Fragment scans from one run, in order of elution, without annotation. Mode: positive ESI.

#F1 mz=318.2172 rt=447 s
large, 25-100% | 149.064 150.068 251.090 318.218
medium, 5-25% | 105.036 139.057 148.061 161.073 163.034 181.044 183.086 189.050 205.100 207.063 227.110 233.076 277.106 296.200

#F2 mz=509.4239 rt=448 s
large, 25-100% | 89.062 133.091 177.120 296.204
medium, 5-25% | 71.088 85.104 127.152 134.094 183.220 239.159 274.191 283.185 296.706 327.214 341.121 367.097 441.172 507.326

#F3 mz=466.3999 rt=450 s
large, 25-100% | 89.063 133.091 177.119 180.997
medium, 5-25% | 71.088 85.104 107.074 111.119 153.002 162.985 195.127 199.009 221.146 237.062 239.157 252.176 283.185 293.136

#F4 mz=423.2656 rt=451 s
large, 25-100% | 153.000 162.985 180.996
medium, 5-25% | 134.989 199.007 237.061
small, 0-5% | 89.062 133.089 182.000

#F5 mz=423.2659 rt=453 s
large, 25-100% | 153.000 162.985 180.996
medium, 5-25% | 134.989 199.008 237.061
small, 0-5% | 89.062 182.000

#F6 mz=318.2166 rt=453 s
large, 25-100% | 149.066 207.060 251.091 277.106 318.216
medium, 5-25% | 105.037 150.069 161.069 163.036 181.043 183.085 189.049 205.097 225.071 227.110 233.078 278.111 296.203

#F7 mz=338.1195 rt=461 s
large, 25-100% | 205.100 233.076 251.090 338.119

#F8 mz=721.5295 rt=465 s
large, 25-100% | 721.529
small, 0-5% | 144.071 511.230 512.224 719.473 719.508

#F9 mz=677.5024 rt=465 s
large, 25-100% | 365.148 677.503
medium, 5-25% | 337.115 366.150
small, 0-5% | 338.117 367.154 631.408 675.439 675.486

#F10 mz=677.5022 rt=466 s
large, 25-100% | 365.148 677.502
medium, 5-25% | 337.115 366.151
small, 0-5% | 338.117 365.073 367.155 395.378 631.400 632.403 675.485

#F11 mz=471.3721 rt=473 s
large, 25-100% | 471.379
medium, 5-25% | 453.358

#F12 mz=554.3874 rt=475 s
large, 25-100% | 554.388
small, 0-5% | 337.115 551.347 551.406 551.890 552.384

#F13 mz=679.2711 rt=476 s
large, 25-100% | 337.115 365.147 677.499
medium, 5-25% | 338.115 366.151
small, 0-5% | 243.108 367.154

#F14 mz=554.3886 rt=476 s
large, 25-100% | 554.390
medium, 5-25% | 551.398
small, 0-5% | 552.385

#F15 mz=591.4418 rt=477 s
large, 25-100% | 411.375 412.378 589.445
small, 0-5% | 413.379 429.386 591.447

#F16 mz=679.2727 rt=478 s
large, 25-100% | 337.115 365.147 677.500
medium, 5-25% | 338.119 366.150
small, 0-5% | 367.149

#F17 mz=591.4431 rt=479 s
large, 25-100% | 411.373 412.378 589.446
medium, 5-25% | 413.381 591.449
small, 0-5% | 337.118 393.362 429.387

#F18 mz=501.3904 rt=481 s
large, 25-100% | 501.390
small, 0-5% | 499.371

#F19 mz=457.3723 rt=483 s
large, 25-100% | 421.359 422.362 455.365
medium, 5-25% | 109.104 133.106 135.085 147.121 149.062 175.153 187.153 191.190 233.197 261.139 403.349 437.352 438.360 439.370 440.371

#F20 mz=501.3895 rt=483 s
large, 25-100% | 501.391
small, 0-5% | 499.340 499.381

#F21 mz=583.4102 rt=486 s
large, 25-100% | 583.408
small, 0-5% | 133.089 267.163 580.396 581.305 581.402

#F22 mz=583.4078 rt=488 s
large, 25-100% | 583.408
small, 0-5% | 89.062 155.021 267.160 558.037 580.409 581.302 581.419

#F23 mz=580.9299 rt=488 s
large, 25-100% | 267.162 483.376 578.385 579.366

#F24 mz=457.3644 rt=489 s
large, 25-100% | 457.362
medium, 5-25% | 421.357 455.364
small, 0-5% | 133.104 149.066 149.137 175.154 191.187 437.349 439.364 440.371

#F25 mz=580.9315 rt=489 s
large, 25-100% | 117.094 157.111 189.120 337.110 579.366

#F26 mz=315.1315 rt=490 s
large, 25-100% | 105.037 149.063
medium, 5-25% | 150.068
small, 0-5% | 105.013

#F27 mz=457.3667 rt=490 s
large, 25-100% | 457.361
medium, 5-25% | 149.064 421.354 455.363
small, 0-5% | 107.087 121.105 147.118 149.136 422.360 437.357 439.370 455.276 455.319

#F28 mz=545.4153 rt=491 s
large, 25-100% | 545.418
medium, 5-25% | 337.115
small, 0-5% | 338.124

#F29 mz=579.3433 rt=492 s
large, 25-100% | 180.994 235.007 263.002
medium, 5-25% | 152.999 162.983 199.006 216.998 219.011 237.058 244.991 264.006 281.011 319.067 375.131 393.141 449.206
small, 0-5% | 191.016 291.068

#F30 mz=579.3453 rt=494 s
large, 25-100% | 180.994 235.006 263.002
medium, 5-25% | 152.999 162.983 199.005 216.995 219.010 237.058 244.992 264.006 319.066 375.132 393.142 449.204
small, 0-5% | 281.012 293.122 337.080

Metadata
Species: Homo sapiens
Acquired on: maXis
Study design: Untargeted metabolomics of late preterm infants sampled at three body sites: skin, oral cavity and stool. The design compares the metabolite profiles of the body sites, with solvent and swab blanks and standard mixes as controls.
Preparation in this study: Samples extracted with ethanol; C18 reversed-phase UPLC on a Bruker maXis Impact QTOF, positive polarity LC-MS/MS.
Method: C18 RP-UPLC maXis Impact positive mode
Material: skin swab
Clinical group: healthy late preterm infant
